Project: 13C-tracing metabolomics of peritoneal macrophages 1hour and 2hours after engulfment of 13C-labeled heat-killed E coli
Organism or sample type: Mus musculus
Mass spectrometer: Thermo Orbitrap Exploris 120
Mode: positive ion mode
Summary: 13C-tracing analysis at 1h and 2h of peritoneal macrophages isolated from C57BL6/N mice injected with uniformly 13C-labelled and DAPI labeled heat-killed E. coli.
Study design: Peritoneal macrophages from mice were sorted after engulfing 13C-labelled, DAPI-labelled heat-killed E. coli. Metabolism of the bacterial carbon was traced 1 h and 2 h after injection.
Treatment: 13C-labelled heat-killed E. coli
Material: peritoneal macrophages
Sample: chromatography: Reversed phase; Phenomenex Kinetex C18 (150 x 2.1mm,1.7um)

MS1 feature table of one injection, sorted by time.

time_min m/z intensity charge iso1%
2.34 660.490 1.6e5 1 36
2.34 311.219 1.5e5 - -
2.34 450.356 9.6e4 - -
2.34 145.122 8.8e4 - -
2.34 475.363 5.9e5 - -
2.34 454.293 5.0e5 1 20
2.34 473.357 2.7e5 1 47
2.34 616.463 2.3e5 1 41
2.34 497.345 1.7e5 - -
2.34 444.309 1.5e5 - -
2.34 221.153 1.3e5 - -
2.34 476.275 1.2e5 - -
2.34 789.558 7.1e4 - -
2.34 494.335 6.6e4 - -
2.34 472.353 2.6e5 - -
2.34 470.347 1.4e5 - -
2.34 471.350 1.2e5 - -
2.34 495.339 6.9e4 - -
2.34 519.327 5.9e4 - -
2.35 128.118 1.1e6 - -
2.35 87.092 1.1e6 - -
2.35 126.103 1.0e6 - -
2.35 99.055 9.9e5 - -
2.35 110.071 7.7e5 - -
2.35 97.076 7.2e5 - -
2.35 111.092 6.9e5 - -
2.35 101.071 6.9e5 - -
2.35 112.087 6.6e5 - -
2.35 151.098 3.9e5 - -
2.35 155.129 3.5e5 - -
2.35 774.542 3.4e5 - -
2.35 122.071 3.2e5 - -
2.35 572.437 3.1e5 1 33
2.35 99.092 2.7e5 - -
2.35 138.103 2.6e5 - -
2.35 113.108 2.5e5 - -
2.35 140.118 2.4e5 - -
2.35 152.118 2.1e5 - -
2.35 114.103 2.0e5 - -
2.35 136.087 1.9e5 - -
2.35 181.145 1.7e5 - -
2.35 109.076 1.6e5 - -
2.35 115.087 1.5e5 - -
2.35 125.107 1.4e5 - -
2.35 101.108 1.4e5 - -
2.35 142.134 1.2e5 - -
2.35 166.097 9.0e4 - -
2.35 70.065 8.8e4 - -
2.35 175.098 8.7e4 - -
2.35 130.134 8.7e4 - -
2.35 210.171 7.2e4 - -
2.35 144.113 6.8e4 - -
2.35 361.235 6.5e4 - -
2.35 222.171 6.5e4 - -
2.35 156.150 6.3e4 - -
2.35 139.123 6.1e4 - -
2.35 188.093 5.8e4 - -
2.35 182.140 5.8e4 - -
2.35 171.160 5.3e4 - -
2.35 469.343 5.0e4 - -
2.35 356.280 6.6e4 - -
2.36 830.570 1.1e6 1 56
2.36 527.403 8.6e5 2 58
2.36 852.552 5.0e5 - -
2.36 529.881 3.4e5 2 55
2.36 386.363 1.9e5 1 35
2.36 529.415 1.3e5 - -
2.36 680.481 1.0e5 1 45
2.36 854.558 8.6e4 - -
2.36 533.367 8.1e4 - -
2.36 405.167 7.1e4 - -
2.36 788.233 6.5e4 - -
2.36 484.385 6.2e5 1 25
2.36 358.368 1.9e5 - -
2.36 454.389 1.9e5 1 26
2.36 489.340 9.3e4 - -
2.36 566.400 7.2e4 - -
2.36 532.359 5.4e4 - -
2.37 440.358 5.7e5 1 24
2.37 279.159 4.2e5 1 19
2.37 149.023 1.6e5 - -
2.37 110.522 2.0e5 - -
2.37 445.314 1.8e5 1 25
2.37 342.337 1.1e5 - -
2.37 544.387 9.0e4 2 57
2.37 558.319 5.8e4 - -
2.38 396.332 5.4e5 1 22
2.38 401.287 3.1e5 1 23
2.38 522.374 1.5e5 2 35
2.38 685.436 7.5e4 - -
2.38 313.235 6.1e5 1 18
2.38 352.306 4.5e5 1 19
2.38 357.261 3.5e5 1 20
2.38 335.279 2.2e5 - -
2.38 416.373 2.0e5 1 29
2.38 438.355 1.8e5 1 30
2.38 164.043 5.1e4 - -
2.38 724.528 6.0e5 - -
2.38 308.280 4.4e5 1 15
2.38 291.253 4.1e5 1 13
2.38 500.361 1.5e5 2 50
2.38 339.208 1.2e5 - -
2.38 811.603 1.1e5 - -
2.38 336.311 7.2e4 - -
2.39 505.390 6.2e5 2 67
2.39 853.555 2.7e5 - -
2.39 140.118 2.1e5 - -
2.39 456.368 1.1e5 - -
2.39 537.536 9.6e4 - -
2.39 747.514 7.5e4 - -
2.39 526.447 7.1e4 - -
2.39 269.208 7.0e4 - -
2.39 502.291 6.0e4 - -
2.39 502.839 6.0e4 - -
2.39 478.348 1.9e5 2 41
2.39 832.576 1.7e5 1 28
2.39 480.309 1.6e5 - -
2.39 321.166 8.1e4 - -
2.39 703.543 5.7e4 - -
2.40 507.867 2.9e5 2 59
2.40 456.335 1.8e5 2 61
2.40 458.813 9.3e4 - -
2.40 480.826 6.0e4 - -
2.40 434.322 1.0e5 2 64
2.41 436.799 8.7e4 - -
2.41 789.234 5.6e4 - -
2.42 87.092 8.6e5 - -
2.42 559.518 1.4e5 1 38
2.42 129.102 5.9e4 - -
2.42 508.304 5.2e4 - -
2.43 483.377 3.6e5 2 44
2.43 762.558 8.0e4 - -
2.43 703.542 5.1e4 - -
2.43 725.532 2.7e5 - -
2.43 485.854 2.3e5 2 61
2.43 360.362 2.0e5 1 25
2.43 110.522 1.4e5 - -
2.43 717.455 7.2e4 - -
2.43 218.140 5.3e4 - -
2.44 674.505 1.6e5 1 44
2.44 570.473 1.1e5 1 45
2.44 678.480 8.5e4 1 38
2.44 634.453 1.3e5 1 34
2.45 630.479 2.1e5 1 39
2.45 746.510 1.6e5 - -
2.45 482.262 1.2e5 - -
2.45 460.280 3.9e5 1 27
2.45 590.427 1.7e5 1 33
2.45 302.215 6.0e4 - -
2.46 586.453 2.8e5 1 38
2.46 179.093 1.9e5 - -
2.46 546.400 1.7e5 1 27
2.46 178.109 1.5e5 - -
2.46 208.156 1.4e5 - -
2.46 167.093 1.4e5 - -
2.46 112.520 9.7e4 - -
2.46 176.106 7.5e4 - -
2.46 156.113 5.7e4 - -
2.46 200.093 5.6e4 - -
2.46 249.182 5.5e4 - -
2.46 165.077 5.0e4 - -
2.46 551.356 5.0e4 - -
2.46 87.092 1.1e6 - -
2.46 97.076 9.7e5 - -
2.46 101.071 8.4e5 - -
2.46 110.071 8.4e5 - -
2.46 112.087 8.2e5 - -
2.46 111.092 7.8e5 1 6
2.46 153.114 6.5e5 - -
2.46 140.082 4.8e5 - -
2.46 163.098 4.7e5 1 9
2.46 122.071 4.7e5 - -
2.46 101.035 4.6e5 - -
2.46 167.129 4.5e5 - -
2.46 151.098 3.8e5 - -
2.46 138.103 3.8e5 - -
2.46 165.113 3.4e5 - -
2.46 140.118 3.4e5 - -
2.46 113.107 3.2e5 - -
2.46 99.092 3.2e5 - -
2.46 155.129 3.1e5 - -
2.46 136.087 3.0e5 - -
2.46 114.103 3.0e5 - -
2.46 169.145 2.6e5 - -
2.46 152.118 2.5e5 - -
2.46 149.082 2.2e5 - -
2.46 154.134 2.1e5 - -
2.46 194.140 1.8e5 - -
2.46 95.061 1.8e5 - -
2.46 98.072 1.8e5 - -
2.46 150.103 1.8e5 - -
2.46 115.050 1.8e5 - -
2.46 101.108 1.7e5 - -
2.46 161.082 1.6e5 - -
2.46 125.107 1.6e5 - -
2.46 129.066 1.5e5 - -
2.46 103.087 1.4e5 - -
2.46 142.098 1.4e5 - -
2.46 142.134 1.4e5 - -
2.46 115.087 1.4e5 - -
2.46 125.071 1.3e5 - -
2.46 196.156 1.2e5 - -
2.46 190.109 1.2e5 - -
2.46 139.098 1.1e5 - -
2.46 107.061 1.0e5 - -
2.46 166.134 9.9e4 - -
2.46 137.082 9.5e4 - -
2.46 119.082 9.4e4 - -
2.46 193.145 9.1e4 - -
2.46 127.123 8.7e4 - -
2.46 148.087 8.7e4 - -
2.46 152.082 8.2e4 - -
2.46 96.056 8.2e4 - -
2.46 154.097 8.1e4 - -
2.46 195.160 8.0e4 - -
2.46 156.150 7.7e4 - -
2.46 96.068 7.1e4 - -
2.46 84.064 7.1e4 - -
2.46 183.124 7.1e4 - -
2.46 129.102 6.9e4 - -
2.46 117.066 6.6e4 - -
2.46 904.694 6.6e4 1 52
2.46 134.071 6.3e4 - -
2.46 546.355 6.2e4 - -
2.46 221.151 6.2e4 - -
2.46 181.108 6.2e4 - -
2.46 170.092 6.2e4 - -
2.46 171.160 6.1e4 - -
2.46 100.087 6.1e4 - -
2.46 123.092 6.1e4 - -
2.46 144.113 5.9e4 - -
2.46 130.098 5.8e4 - -
2.46 115.123 5.8e4 - -
2.46 160.074 5.8e4 - -
2.46 139.123 5.7e4 - -
2.47 542.427 3.8e5 1 34
2.47 123.079 3.2e5 - -
2.47 458.348 1.7e5 1 28
2.47 502.374 1.7e5 1 39
2.47 70.065 9.7e4 - -
2.47 463.303 9.1e4 - -
2.47 547.382 5.4e4 - -
2.47 121.064 5.3e4 - -
2.47 507.272 7.2e5 1 36
2.47 498.400 4.5e5 1 30
2.47 502.317 4.3e5 1 32
2.47 530.348 2.5e5 1 34
2.47 485.290 1.6e5 - -
2.47 140.068 1.6e5 - -
2.47 503.356 9.4e4 - -
2.47 551.395 8.8e4 - -
2.47 414.321 8.6e4 - -
2.47 523.246 5.4e4 - -
2.47 112.520 9.8e4 - -
2.47 553.327 9.1e4 - -
2.47 419.277 7.4e4 - -
2.47 285.334 5.9e4 - -
2.47 375.251 5.3e4 - -
2.48 454.374 3.4e5 1 26
2.48 459.330 1.3e5 - -
2.48 190.135 1.3e5 - -
2.48 362.926 1.2e5 - -
2.48 89.008 5.0e4 - -
2.49 496.340 4.0e5 1 35
2.49 518.322 1.8e5 1 34
2.49 410.348 1.8e5 - -
2.49 415.303 1.2e5 - -
2.49 572.371 7.1e4 - -
2.49 322.295 1.2e5 - -
2.49 529.382 1.2e5 2 69
2.49 337.144 1.0e5 - -
2.49 366.321 8.5e4 - -
2.49 359.126 8.0e4 - -
2.49 371.277 6.2e4 - -
2.50 136.087 2.8e5 - -
2.50 327.251 2.0e5 - -
2.50 463.131 1.8e5 1 30
2.50 485.113 1.7e5 1 41
2.50 507.369 1.3e5 - -
2.50 131.082 1.2e5 - -
2.50 480.157 1.2e5 - -
2.50 202.109 1.2e5 - -
2.50 305.269 1.0e5 - -
2.50 445.120 7.1e4 - -
2.50 509.847 5.8e4 2 72
2.50 487.834 1.0e5 - -
2.50 430.914 8.1e4 - -
2.50 800.557 8.1e4 - -
2.50 200.093 6.9e4 - -
2.50 860.667 6.8e4 1 60
2.50 160.074 6.2e4 - -
2.50 85.040 5.7e4 - -
2.50 189.113 5.6e4 - -
2.50 385.379 5.4e4 - -
2.50 217.120 5.2e4 - -
2.51 464.314 8.0e5 1 23
2.51 284.331 2.8e5 - -
2.51 486.296 1.9e5 1 28
2.51 485.356 1.6e5 - -
2.51 463.343 1.5e5 2 62
2.51 386.363 1.2e5 - -
2.51 283.224 1.4e5 - -
2.52 580.416 8.1e4 - -
2.52 465.820 7.1e4 - -
2.52 110.522 1.0e5 - -
2.52 361.177 8.2e4 - -
2.52 90.977 6.4e5 - -
2.52 441.330 1.3e5 - -
2.52 443.807 1.0e5 2 39
2.53 294.939 2.1e5 - -
2.53 816.641 9.2e4 1 39
2.53 378.321 2.1e5 - -
2.53 580.918 6.9e4 - -
2.53 558.905 5.9e4 - -
2.54 421.794 5.4e4 - -
2.55 536.390 1.1e5 - -
2.55 558.403 1.1e5 - -
2.55 776.575 7.6e4 - -
2.55 706.539 4.1e5 - -
2.55 778.575 2.6e5 1 50
2.55 576.466 2.1e5 1 34
2.55 705.527 1.0e5 - -
2.55 444.405 8.2e4 - -
2.55 251.047 7.7e4 - -
2.55 710.512 7.5e4 - -
2.55 726.506 6.2e4 - -
2.55 708.545 5.2e4 - -
2.55 624.442 5.2e4 - -
2.56 110.522 1.2e5 - -
2.56 218.920 8.5e4 - -
2.56 602.430 6.5e4 - -
2.56 688.521 2.1e5 1 35
2.56 252.876 7.5e4 - -
2.56 569.364 5.6e4 - -
2.56 412.379 5.3e4 - -
2.57 216.923 2.6e5 - -
2.57 523.359 7.3e4 - -
2.57 352.898 5.5e4 - -
2.57 219.174 5.5e4 - -
2.57 533.415 6.7e4 - -
2.57 649.450 5.1e4 - -
2.58 644.495 3.2e5 1 41
2.58 202.135 2.7e5 1 18
2.58 429.261 2.5e5 1 22
2.58 801.553 2.4e5 1 48
2.58 407.278 1.3e5 - -
2.58 544.338 8.7e4 - -
2.58 409.293 7.6e4 - -
2.58 387.311 6.2e4 - -
2.58 825.483 5.8e4 - -
2.58 522.356 2.1e5 - -
2.58 112.520 1.2e5 - -
2.58 605.424 8.4e4 - -
2.59 600.468 4.6e5 1 35
2.59 353.121 2.5e5 - -
2.59 172.115 1.2e5 - -
2.59 415.043 8.9e4 - -
2.60 556.442 6.7e5 1 29
2.60 561.398 1.1e5 - -
2.60 536.892 1.0e5 - -
2.60 538.868 5.8e4 - -
2.60 856.585 1.2e5 - -
2.60 402.322 9.6e4 - -
2.61 126.103 1.1e6 1 6
2.61 128.118 9.3e5 - -
2.61 101.071 8.2e5 - -
2.61 512.416 8.1e5 1 30
2.61 112.087 6.7e5 - -
2.61 138.103 3.2e5 - -
2.61 576.332 2.5e5 1 36
2.61 517.371 1.8e5 - -
2.61 181.145 1.7e5 - -
2.61 129.066 1.5e5 - -
2.61 514.377 1.3e5 2 69
2.61 865.499 1.0e5 1 48
2.61 144.113 6.2e4 - -
2.61 117.066 5.7e4 - -
2.61 87.092 9.3e5 - -
2.61 110.071 8.1e5 - -
2.61 548.301 7.3e5 1 38
2.61 531.274 4.9e5 1 37
2.61 122.071 4.1e5 - -
2.61 553.256 4.0e5 1 42
2.61 179.093 1.9e5 - -
2.61 599.312 1.4e5 1 36
2.61 107.061 1.4e5 - -
2.61 142.098 1.2e5 - -
2.61 101.108 1.1e5 - -
2.61 427.246 7.8e4 - -
2.61 119.082 7.5e4 - -
2.61 728.589 7.4e4 1 51
2.61 516.855 6.4e4 - -
2.61 154.117 6.3e4 - -
2.61 134.071 5.6e4 - -
2.61 164.043 5.4e4 - -
2.61 468.390 7.9e5 1 25
2.61 473.345 2.8e5 1 35
2.61 175.098 1.2e5 - -
2.61 492.866 1.1e5 - -
2.62 184.889 1.2e5 - -
